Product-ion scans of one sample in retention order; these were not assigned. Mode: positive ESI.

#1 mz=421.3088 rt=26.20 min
[131.1171, 4%] | [147.0816, 6%] | [150.9629, 7%] | [157.1034, 7%] | [227.1845, 8%] | [245.1919, 4%] | [291.0049, 6%] | [339.1904, 16%] | [361.3004, 10%] | [403.2924, 100%] | [403.3053, 20%]

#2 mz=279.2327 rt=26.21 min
[65.0405, 4%] | [93.0350, 4%] | [121.0285, 8%] | [149.0229, 100%] | [173.0517, 3%] | [201.0460, 18%]

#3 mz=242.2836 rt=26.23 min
[56.9427, 3%] | [57.0722, 13%] | [71.0853, 18%] | [72.9403, 18%] | [172.8530, 34%] | [242.2808, 100%]

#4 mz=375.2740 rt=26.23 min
[55.0582, 4%] | [67.0569, 23%] | [69.0742, 4%] | [95.0855, 16%] | [98.9834, 8%] | [123.1129, 12%] | [127.8925, 6%] | [131.0890, 10%] | [135.1137, 24%] | [139.1201, 13%] | [141.1306, 10%] | [175.1501, 4%] | [205.1552, 16%] | [250.9865, 13%] | [253.9662, 7%] | [254.9733, 21%] | [269.9932, 5%] | [270.0094, 5%] | [270.9773, 5%] | [271.0020, 28%] | [279.2288, 100%] | [297.2300, 24%]

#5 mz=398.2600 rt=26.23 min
[67.0580, 2%] | [72.0832, 4%] | [338.2238, 38%] | [398.2589, 100%]

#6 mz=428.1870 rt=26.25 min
[55.9338, 6%] | [129.9714, 5%] | [138.9809, 5%] | [181.0255, 6%] | [209.0247, 6%] | [227.0364, 35%] | [227.0502, 53%] | [228.0395, 44%] | [238.0730, 6%] | [239.0357, 74%] | [257.0484, 90%] | [268.0762, 7%] | [270.0538, 21%] | [355.1052, 31%] | [368.1691, 100%]

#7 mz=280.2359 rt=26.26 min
[55.9349, 6%] | [57.0723, 7%] | [65.0387, 8%] | [66.0395, 4%] | [77.0422, 4%] | [82.9539, 4%] | [93.0338, 7%] | [121.0305, 9%] | [122.0236, 4%] | [122.0328, 4%] | [149.0217, 100%] | [150.0261, 97%] | [201.0374, 9%] | [202.0485, 11%] | [202.0553, 3%] | [202.0634, 3%]

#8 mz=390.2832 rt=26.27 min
[67.0557, 12%] | [73.0458, 12%] | [75.0489, 4%] | [109.1037, 10%] | [155.1057, 27%] | [252.9725, 8%] | [265.0226, 8%] | [268.9987, 49%] | [277.2261, 16%] | [295.2250, 4%] | [357.0633, 100%] | [357.0870, 18%]

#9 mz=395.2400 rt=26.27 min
[149.0187, 10%] | [195.0999, 5%] | [395.2364, 100%]

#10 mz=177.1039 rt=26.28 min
[55.9382, 41%] | [56.9629, 5%] | [71.9301, 12%] | [71.9481, 23%] | [72.9393, 100%] | [77.0406, 18%] | [84.9607, 13%] | [94.8987, 10%] | [115.0509, 30%]

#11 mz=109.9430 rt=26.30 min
[55.9351, 100%] | [56.9629, 8%] | [65.0386, 13%] | [67.0496, 19%] | [80.0500, 5%] | [94.0597, 7%]

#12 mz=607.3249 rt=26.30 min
[147.1002, 25%] | [175.0193, 9%] | [281.1095, 7%] | [301.1527, 7%] | [313.1015, 4%] | [313.1160, 6%] | [369.1693, 40%] | [369.1949, 8%] | [387.1337, 12%] | [443.1806, 9%] | [443.2085, 100%] | [443.2311, 40%] | [515.2603, 9%]

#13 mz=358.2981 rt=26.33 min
[67.0569, 8%] | [77.0376, 8%] | [95.0897, 5%] | [109.0639, 20%] | [109.1025, 15%] | [115.0407, 10%] | [121.1040, 5%] | [137.0934, 11%] | [152.0552, 17%] | [228.0961, 21%] | [251.0436, 15%] | [305.2362, 33%] | [341.0820, 17%] | [341.0999, 100%]

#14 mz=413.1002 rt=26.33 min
[294.0550, 37%] | [301.1390, 100%]

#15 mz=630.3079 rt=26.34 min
[331.1736, 6%] | [630.3091, 100%]

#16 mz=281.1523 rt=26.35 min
[56.9634, 15%] | [73.0495, 31%] | [81.0725, 17%] | [94.0432, 10%] | [95.0870, 23%] | [98.9805, 21%] | [114.9485, 11%] | [149.0229, 61%] | [150.0289, 51%] | [151.0268, 100%] | [170.9736, 24%] | [179.0061, 14%] | [186.9691, 32%] | [198.9684, 15%] | [202.0538, 15%] | [202.9991, 17%] | [203.0480, 15%] | [205.0145, 18%] | [235.1586, 20%] | [237.1212, 16%] | [248.9900, 63%] | [265.0214, 76%]

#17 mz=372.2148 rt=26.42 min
[73.0480, 32%] | [74.0482, 7%] | [129.0514, 5%] | [150.0482, 4%] | [178.9610, 3%] | [207.9971, 4%] | [208.0309, 7%] | [222.9314, 6%] | [223.9377, 7%] | [248.9943, 5%] | [249.9933, 8%] | [250.9683, 19%] | [251.9656, 32%] | [266.0192, 15%] | [266.9981, 39%] | [267.9985, 100%] | [281.0497, 9%] | [282.0502, 23%] | [355.0576, 4%] | [355.0838, 4%] | [355.1039, 5%] | [356.0645, 48%]

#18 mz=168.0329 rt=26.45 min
[68.0526, 3%] | [71.9542, 23%] | [77.0418, 10%] | [84.9631, 44%] | [94.0637, 7%] | [127.0070, 100%]

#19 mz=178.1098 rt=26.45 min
[55.0612, 10%] | [56.9479, 5%] | [62.9823, 11%] | [91.0498, 47%] | [105.0701, 14%] | [117.0576, 15%] | [118.9206, 100%]

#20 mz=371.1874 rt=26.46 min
[73.0484, 27%] | [101.0584, 4%] | [111.0460, 3%] | [129.0560, 8%] | [133.0156, 6%] | [178.9624, 6%] | [190.9956, 6%] | [205.0179, 4%] | [207.0048, 4%] | [207.0338, 6%] | [222.9360, 8%] | [248.9910, 17%] | [250.9685, 50%] | [265.0114, 5%] | [265.0273, 5%] | [266.9983, 100%] | [268.9767, 6%] | [281.0521, 24%] | [355.0716, 34%]

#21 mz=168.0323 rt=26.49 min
[53.0443, 11%] | [53.9439, 18%] | [55.9433, 11%] | [56.9463, 6%] | [56.9663, 20%] | [71.0622, 5%] | [71.9506, 19%] | [79.0578, 10%] | [81.0293, 7%] | [84.9602, 39%] | [94.0694, 11%] | [96.0415, 11%] | [127.0054, 100%]

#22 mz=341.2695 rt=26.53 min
[65.0405, 7%] | [67.0596, 4%] | [91.0603, 45%] | [143.0775, 21%] | [151.0538, 27%] | [152.0594, 88%] | [165.0688, 100%] | [166.0784, 28%] | [201.0469, 6%] | [215.0175, 13%] | [227.0790, 13%] | [228.0970, 62%] | [229.0445, 49%] | [247.0299, 14%] | [265.0714, 7%]

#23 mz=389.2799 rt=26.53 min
[73.0493, 43%] | [100.0750, 6%] | [133.0112, 14%] | [151.0815, 15%] | [161.0949, 8%] | [207.0369, 21%] | [248.9879, 19%] | [249.9865, 24%] | [250.9660, 42%] | [251.9710, 78%] | [265.0128, 10%] | [266.0262, 7%] | [267.0061, 44%] | [267.9967, 100%] | [268.0181, 15%] | [269.9729, 24%] | [281.0522, 10%] | [344.2628, 17%] | [356.0609, 28%] | [356.0764, 96%] | [372.1064, 23%] | [389.2769, 6%]

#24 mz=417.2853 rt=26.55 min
[69.0720, 4%] | [79.0522, 3%] | [85.1019, 13%] | [93.0720, 12%] | [95.0873, 10%] | [109.1051, 7%] | [113.0974, 7%] | [127.0050, 8%] | [133.0981, 4%] | [133.1055, 9%] | [151.1447, 3%] | [191.0208, 7%] | [279.2252, 100%] | [288.9059, 9%] | [297.2357, 43%] | [301.1256, 12%]

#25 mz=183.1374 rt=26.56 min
[51.0277, 3%] | [51.9421, 4%] | [55.9370, 23%] | [56.9449, 100%] | [56.9658, 6%] | [67.9350, 6%] | [71.9296, 7%] | [72.9344, 3%] | [72.9412, 4%] | [77.0382, 22%] | [80.9719, 12%] | [96.9384, 6%] | [97.9687, 51%] | [98.9851, 22%] | [100.9329, 11%] | [105.0300, 6%] | [105.0381, 6%] | [115.0484, 7%] | [140.0411, 4%] | [141.9574, 14%] | [168.0747, 14%]

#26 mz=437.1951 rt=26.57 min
[149.0232, 5%] | [287.0839, 6%] | [347.2507, 14%] | [437.1973, 100%]

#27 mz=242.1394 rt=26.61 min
[55.9376, 25%] | [56.9444, 38%] | [56.9676, 18%] | [57.0790, 10%] | [72.9406, 79%] | [74.9382, 11%] | [97.9702, 82%] | [98.9736, 17%] | [113.9629, 27%] | [121.0611, 9%] | [122.9488, 33%] | [139.9769, 20%] | [141.9586, 96%] | [155.8622, 16%] | [172.8509, 17%] | [172.8647, 100%] | [188.8593, 6%] | [190.8700, 47%] | [200.8421, 12%] | [200.8737, 63%] | [213.8941, 56%] | [224.0940, 51%]

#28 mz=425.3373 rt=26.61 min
[141.9565, 4%] | [337.2179, 11%] | [337.2413, 100%] | [348.2930, 42%] | [365.3096, 58%] | [365.3276, 12%]

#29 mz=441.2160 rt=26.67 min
[335.1853, 100%] | [353.2054, 46%]

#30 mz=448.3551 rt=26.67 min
[133.0652, 11%] | [147.0797, 13%] | [255.1812, 19%] | [344.0196, 5%] | [344.2631, 14%] | [403.2850, 44%] | [403.3035, 100%]

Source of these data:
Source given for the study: vinegar
MS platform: Agilent 5977B,  TripleTOF5600
Material: commercial vinegar
Project: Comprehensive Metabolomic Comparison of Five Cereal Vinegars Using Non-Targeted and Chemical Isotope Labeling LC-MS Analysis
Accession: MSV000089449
